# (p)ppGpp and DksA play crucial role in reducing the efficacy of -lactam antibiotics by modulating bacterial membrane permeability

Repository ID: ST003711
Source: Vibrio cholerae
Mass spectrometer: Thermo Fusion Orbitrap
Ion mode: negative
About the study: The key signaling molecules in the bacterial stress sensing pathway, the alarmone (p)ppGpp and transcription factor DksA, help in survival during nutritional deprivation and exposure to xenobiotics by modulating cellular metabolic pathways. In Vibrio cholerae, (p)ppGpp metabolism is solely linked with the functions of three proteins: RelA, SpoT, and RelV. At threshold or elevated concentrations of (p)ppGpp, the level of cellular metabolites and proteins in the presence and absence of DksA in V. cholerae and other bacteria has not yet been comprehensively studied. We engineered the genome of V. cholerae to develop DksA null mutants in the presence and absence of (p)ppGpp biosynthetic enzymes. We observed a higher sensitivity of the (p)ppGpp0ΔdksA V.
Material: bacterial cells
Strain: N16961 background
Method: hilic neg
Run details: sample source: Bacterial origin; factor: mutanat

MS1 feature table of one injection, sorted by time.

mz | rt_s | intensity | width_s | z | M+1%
336.971 | 1037 | 6.1e3 | 140 | - | -
372.831 | 1037 | 4.9e3 | 62 | - | -
173.118 | 1039 | 6.0e3 | 388 | - | -
144.075 | 1039 | 4.6e3 | 158 | - | -
568.767 | 1039 | 4.5e3 | 16 | - | -
418.724 | 1041 | 4.4e3 | 64 | - | -
412.957 | 1043 | 1.0e4 | 253 | - | -
246.872 | 1043 | 6.0e3 | 258 | - | -
155.071 | 1043 | 5.4e3 | 172 | - | -
458.909 | 1043 | 5.1e3 | 83 | - | -
133.950 | 1043 | 4.4e3 | 26 | - | -
111.009 | 1046 | 4.9e3 | 59 | - | -
141.030 | 1046 | 4.4e3 | 16 | - | -
159.103 | 1048 | 9.2e3 | 508 | - | -
145.050 | 1048 | 6.6e3 | 250 | - | -
378.886 | 1048 | 5.9e3 | 18 | - | -
99.020 | 1048 | 4.4e3 | 200 | - | -
98.967 | 1050 | 4.7e4 | 28 | - | -
180.088 | 1050 | 7.9e3 | 137 | - | -
220.971 | 1051 | 2.7e4 | 72 | - | -
338.893 | 1051 | 6.5e3 | 303 | - | -
223.020 | 1051 | 5.3e3 | 117 | - | -
434.865 | 1051 | 4.7e3 | 49 | - | -
162.077 | 1051 | 4.5e3 | 23 | - | -
127.001 | 1053 | 3.4e4 | 39 | - | -
132.020 | 1053 | 5.1e3 | 49 | - | -
566.770 | 1057 | 5.3e3 | 40 | - | -
486.890 | 1057 | 5.0e3 | 125 | - | -
242.913 | 1058 | 4.8e3 | 72 | - | -
96.960 | 1058 | 4.6e3 | 32 | - | -
532.842 | 1058 | 4.5e3 | 33 | - | -
420.897 | 1062 | 4.6e3 | 42 | - | -
98.967 | 1064 | 4.9e4 | 18 | - | -
330.880 | 1064 | 4.4e3 | 91 | - | -
176.936 | 1065 | 5.0e3 | 86 | - | -
664.765 | 1065 | 4.7e3 | 205 | - | -
386.865 | 1067 | 9.6e3 | 591 | - | -
524.771 | 1067 | 6.9e3 | 56 | - | -
113.061 | 1071 | 6.4e3 | 23 | - | -
426.794 | 1071 | 6.3e3 | 47 | - | -
272.913 | 1071 | 5.3e3 | 146 | - | -
220.147 | 1072 | 2.2e4 | 188 | 1 | 19
185.082 | 1072 | 7.4e3 | 330 | - | -
143.978 | 1072 | 5.0e3 | 114 | - | -
167.071 | 1072 | 4.4e3 | 31 | - | -
117.019 | 1074 | 1.9e4 | 372 | - | -
72.993 | 1074 | 1.2e4 | 237 | - | -
318.865 | 1074 | 4.7e3 | 28 | - | -
150.948 | 1074 | 4.5e3 | 89 | - | -
129.030 | 1076 | 4.7e3 | 80 | - | -
129.056 | 1078 | 3.7e4 | 39 | - | -
127.001 | 1078 | 3.4e4 | 12 | - | -
116.035 | 1078 | 1.6e4 | 524 | - | -
312.927 | 1078 | 5.8e3 | 187 | - | -
107.025 | 1078 | 4.5e3 | 18 | - | -
117.056 | 1080 | 1.0e4 | 256 | - | -
87.045 | 1080 | 4.9e3 | 66 | - | -
416.841 | 1080 | 4.4e3 | 63 | - | -
98.967 | 1081 | 4.9e4 | 16 | - | -
328.901 | 1083 | 9.4e3 | 206 | - | -
375.249 | 1083 | 4.6e3 | 80 | - | -
438.868 | 1083 | 4.5e3 | 47 | - | -
170.902 | 1086 | 4.9e3 | 101 | - | -
348.786 | 1086 | 4.5e3 | 73 | - | -
558.892 | 1088 | 4.5e3 | 129 | - | -
143.071 | 1090 | 3.6e4 | 44 | - | -
290.936 | 1090 | 5.8e3 | 405 | - | -
123.020 | 1090 | 4.8e3 | 98 | - | -
127.001 | 1092 | 3.4e4 | 16 | - | -
352.945 | 1092 | 1.0e4 | 316 | - | -
221.067 | 1094 | 5.7e3 | 58 | - | -
492.856 | 1097 | 5.8e3 | 212 | - | -
174.992 | 1099 | 3.9e4 | 112 | - | -
172.958 | 1099 | 2.7e4 | 608 | - | -
291.028 | 1100 | 6.7e3 | 204 | - | -
254.968 | 1102 | 2.2e4 | 737 | - | -
122.036 | 1104 | 4.6e3 | 57 | - | -
336.888 | 1104 | 4.4e3 | 68 | - | -
420.721 | 1108 | 4.9e3 | 370 | - | -
556.887 | 1108 | 4.5e3 | 26 | - | -
622.750 | 1109 | 5.0e3 | 57 | - | -
78.959 | 1109 | 4.9e3 | 120 | - | -
640.720 | 1109 | 4.4e3 | 15 | - | -
280.927 | 1111 | 5.5e3 | 120 | - | -
129.019 | 1113 | 5.3e3 | 466 | - | -
141.056 | 1114 | 5.7e3 | 265 | - | -
506.748 | 1114 | 4.9e3 | 86 | - | -
378.905 | 1114 | 4.6e3 | 153 | - | -
434.865 | 1114 | 4.5e3 | 45 | - | -
530.793 | 1116 | 4.4e3 | 34 | - | -
352.997 | 1118 | 4.8e3 | 140 | - | -
215.010 | 1119 | 8.1e3 | 86 | - | -
181.072 | 1119 | 4.8e3 | 26 | - | -
221.067 | 1119 | 4.5e3 | 47 | - | -
646.794 | 1121 | 5.6e3 | 43 | - | -
522.779 | 1121 | 5.5e3 | 126 | - | -
324.982 | 1121 | 5.0e3 | 68 | - | -
486.890 | 1123 | 4.8e3 | 40 | - | -
143.071 | 1125 | 3.6e4 | 16 | - | -
236.971 | 1125 | 5.1e3 | 70 | - | -
